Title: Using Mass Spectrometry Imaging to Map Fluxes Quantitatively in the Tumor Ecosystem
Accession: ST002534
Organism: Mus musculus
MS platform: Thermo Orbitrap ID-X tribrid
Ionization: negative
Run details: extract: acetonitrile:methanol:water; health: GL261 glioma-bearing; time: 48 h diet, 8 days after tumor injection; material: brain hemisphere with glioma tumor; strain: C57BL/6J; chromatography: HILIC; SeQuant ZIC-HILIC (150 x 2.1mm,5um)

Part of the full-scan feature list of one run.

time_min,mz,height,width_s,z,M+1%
13.98,88.988,3.0e3,30,-,-
13.98,172.958,2.9e3,14,-,-
13.98,195.906,2.6e3,8,-,-
13.98,124.040,2.6e3,12,-,-
13.98,122.967,2.5e3,14,-,-
13.98,218.921,2.3e3,20,-,-
13.98,129.056,2.2e3,30,-,-
13.98,162.960,1.9e3,20,-,-
13.98,94.030,1.6e3,16,-,-
13.98,131.035,1.6e3,24,-,-
14.02,94.993,1.8e4,10,-,-
14.02,191.020,1.5e4,26,-,-
14.02,74.025,2.9e3,32,-,-
14.02,142.051,2.2e3,24,-,-
14.05,216.922,4.1e3,30,-,-
14.05,125.900,2.0e3,8,-,-
14.12,123.902,5.5e3,26,-,-
14.12,78.958,3.2e3,20,-,-
14.12,113.036,1.7e3,26,-,-
14.15,94.993,2.3e4,8,-,-
14.15,98.025,5.9e3,24,-,-
14.15,92.025,4.1e3,12,-,-
14.15,172.958,2.4e3,12,-,-
14.15,115.040,2.2e3,18,-,-
14.15,111.020,1.9e3,26,-,-
14.18,374.879,1.1e4,124,-,-
14.18,214.937,7.6e3,134,-,-
14.18,133.014,6.4e3,66,-,-
14.18,396.861,5.1e3,123,-,-
14.18,158.950,3.8e3,36,-,-
14.18,418.843,2.3e3,108,-,-
14.18,91.030,1.9e3,32,-,-
14.22,85.030,4.2e3,10,-,-
14.22,178.051,3.8e3,34,-,-
14.22,116.927,3.2e3,12,-,-
14.22,75.009,2.8e3,16,-,-
14.22,179.056,2.0e3,18,-,-
14.22,87.045,1.9e3,16,-,-
14.25,176.961,6.3e3,12,-,-
14.25,134.047,5.8e3,12,-,-
14.25,138.935,3.7e3,14,-,-
14.25,96.960,2.2e3,22,-,-
14.25,101.061,1.7e3,12,-,-
14.28,234.920,6.5e3,28,-,-
14.28,173.495,5.3e3,16,-,-
14.28,124.040,3.0e3,16,-,-
14.28,234.932,2.6e3,24,-,-
14.28,218.921,2.4e3,95,-,-
14.28,154.947,2.2e3,36,-,-
14.28,594.806,2.0e3,34,-,-
14.28,172.970,1.9e3,30,-,-
14.28,395.873,1.7e3,88,-,-
14.28,102.020,1.6e3,30,-,-
14.32,77.970,1.6e3,10,-,-
14.35,95.980,8.2e3,60,-,-
14.35,175.960,5.9e3,30,-,-
14.35,91.040,5.0e3,8,-,-
14.35,121.029,4.3e3,54,-,-
14.35,99.020,4.0e3,14,-,-
14.35,121.041,3.4e3,18,-,-
14.35,154.960,2.8e3,30,-,-
14.35,107.934,2.4e3,22,-,-
14.35,142.051,2.1e3,36,-,-
14.35,94.030,1.9e3,14,-,-
14.38,157.123,5.8e3,44,-,-
14.38,96.977,5.3e3,54,-,-
14.38,82.030,2.3e3,56,-,-
14.38,101.061,1.5e3,8,-,-
14.42,93.000,7.3e3,58,-,-
14.42,105.936,4.4e3,18,-,-
14.42,350.914,4.4e3,32,-,-
14.42,118.009,2.5e3,32,-,-
14.42,117.019,2.2e3,22,-,-
14.42,770.765,1.8e3,18,-,-
14.45,92.022,9.8e3,124,-,-
14.45,74.025,2.5e3,18,-,-
14.45,130.051,2.0e3,28,-,-
14.45,94.030,1.9e3,12,-,-
14.45,77.970,1.8e3,20,-,-
14.45,114.020,1.6e3,22,-,-
14.45,136.040,1.6e3,36,-,-
14.48,94.993,2.8e4,26,-,-
14.48,86.975,1.4e4,91,-,-
14.48,88.040,8.1e3,76,-,-
14.48,91.040,5.5e3,20,-,-
14.48,120.972,3.0e3,20,-,-
14.48,107.934,2.3e3,18,-,-
14.52,98.025,7.1e3,16,-,-
14.52,87.009,6.7e3,40,-,-
14.52,83.025,6.4e3,22,-,-
14.52,75.962,3.9e3,30,-,-
14.52,109.041,3.0e3,18,-,-
14.52,129.056,2.1e3,12,-,-
14.52,86.025,1.9e3,28,-,-
14.52,96.009,1.8e3,85,-,-
14.52,125.024,1.6e3,119,-,-
14.55,191.020,1.1e4,24,-,-
14.55,158.950,4.6e3,99,-,-
14.55,75.009,4.0e3,8,-,-
14.55,138.935,4.0e3,34,-,-
